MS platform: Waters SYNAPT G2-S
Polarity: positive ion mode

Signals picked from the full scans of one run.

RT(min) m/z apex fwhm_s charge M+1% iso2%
0.36 337.060 2.6e3 2 1 12 -
0.47 448.254 8.2e2 8 - - -
0.51 443.128 8.8e2 16 - - -
0.52 333.297 9.8e2 20 - - -
0.62 217.028 8.8e2 7 - - -
0.67 135.999 9.3e2 8 - - -
0.70 136.002 8.6e2 3 - - -
0.87 411.064 1.2e3 61 - - -
0.87 263.030 9.7e2 23 - - -
0.88 237.040 1.0e3 8 - - -
0.88 443.128 8.4e2 25 1 31 -
0.89 295.099 8.8e2 25 - - -
1.05 237.034 1.7e3 33 - - -
1.15 360.322 9.5e2 22 - - -
1.31 443.127 1.1e3 7 - - -
1.31 655.171 9.3e2 23 - - -
1.31 866.211 8.3e2 11 1 61 43
1.49 434.255 1.8e3 5 1 37 -
1.49 376.257 1.3e3 5 - - -
1.49 304.266 9.0e2 6 - - -
1.49 333.298 8.2e2 12 - - -
1.52 133.019 1.2e3 21 - - -
1.53 250.052 1.3e3 100 - - -
1.55 297.115 9.4e2 20 - - -
1.55 88.068 8.1e2 7 - - -
1.58 238.097 2.9e3 8 1 18 -
1.59 466.264 9.8e2 7 - - -
1.59 100.997 8.8e2 8 - - -
1.59 381.096 8.3e2 7 - - -
1.63 447.080 1.0e3 32 - - -
1.74 447.083 8.6e2 5 - - -
1.75 263.030 1.2e3 21 - - -
1.83 411.064 1.1e3 8 - - -
1.92 550.563 1.2e3 28 - - -
2.00 515.352 2.2e5 8 1 30 8
2.00 663.373 7.6e4 8 1 45 -
2.00 532.376 3.4e4 8 1 35 -
2.00 531.344 3.1e4 6 - - -
2.00 537.331 2.8e4 8 1 28 -
2.00 329.178 2.1e4 8 1 14 -
2.00 721.418 1.7e4 8 1 48 -
2.00 602.408 6.9e3 8 1 43 -
2.00 553.302 4.3e3 6 - - -
2.00 272.265 3.2e3 8 - - -
2.00 573.395 2.2e3 8 - - -
2.00 88.069 2.0e3 8 - - -
2.00 219.152 1.2e3 6 - - -
2.03 244.237 1.1e4 9 1 14 -
2.06 306.246 9.7e2 7 - - -
2.15 300.960 2.3e3 4 - - -
2.18 179.046 2.5e3 5 1 16 -
2.22 443.127 8.4e2 29 - - -
2.23 350.076 1.1e3 22 - - -
2.28 415.164 2.7e4 5 1 24 4
2.28 502.220 1.2e4 5 1 31 -
2.28 473.209 8.0e3 5 - - -
2.28 119.075 8.0e3 5 - - -
2.28 437.142 3.4e3 5 - - -
2.28 516.235 1.7e3 2 1 43 -
2.28 453.114 1.1e3 5 - - -
2.28 397.156 8.4e2 5 - - -
2.43 360.321 9.5e2 25 - - -
2.43 151.018 1.6e3 3 1 9 -
2.43 263.077 1.1e3 36 - - -
2.45 866.217 8.2e2 1 - - -
2.45 230.081 2.1e3 34 - - -
2.50 337.058 2.6e3 33 - - -
2.51 250.052 1.4e3 33 - - -
2.51 237.034 2.1e3 11 - - -
2.53 218.991 1.1e3 16 - - -
2.56 135.999 1.1e3 10 - - -
2.56 655.171 9.9e2 5 - - -
2.56 456.140 8.4e2 6 - - -
2.59 124.075 1.0e3 3 - - -
2.60 304.251 3.2e3 3 1 19 -
2.60 88.069 1.0e3 4 - - -
2.61 329.279 2.6e3 3 1 18 -
2.61 313.003 1.6e3 5 - - -
2.61 332.278 1.5e3 2 - - -
2.61 171.143 1.3e3 8 - - -
2.61 488.240 1.0e3 3 - - -
2.61 399.312 9.5e2 3 - - -
2.64 301.252 3.8e3 4 1 17 -
2.64 240.207 3.4e3 17 - - -
2.65 268.235 1.9e3 5 1 19 -
2.67 371.284 1.1e3 6 1 28 -
2.68 448.254 1.1e3 9 1 34 -
2.68 412.237 2.4e3 11 - - -
2.68 430.245 2.1e3 8 - - -
2.69 466.262 2.0e3 9 - - -
2.70 413.240 9.7e2 6 - - -
2.71 691.508 8.1e2 2 - - -
2.72 343.257 1.7e3 13 - - -
2.80 235.036 1.6e5 8 1 10 3
2.80 249.050 4.1e4 8 1 10 4
2.80 411.062 2.8e3 8 - - -
2.80 447.080 2.7e3 6 1 16 -
2.80 251.008 2.7e3 11 - - -
2.80 346.140 2.4e3 19 1 20 -
2.80 217.027 2.1e3 9 - - -
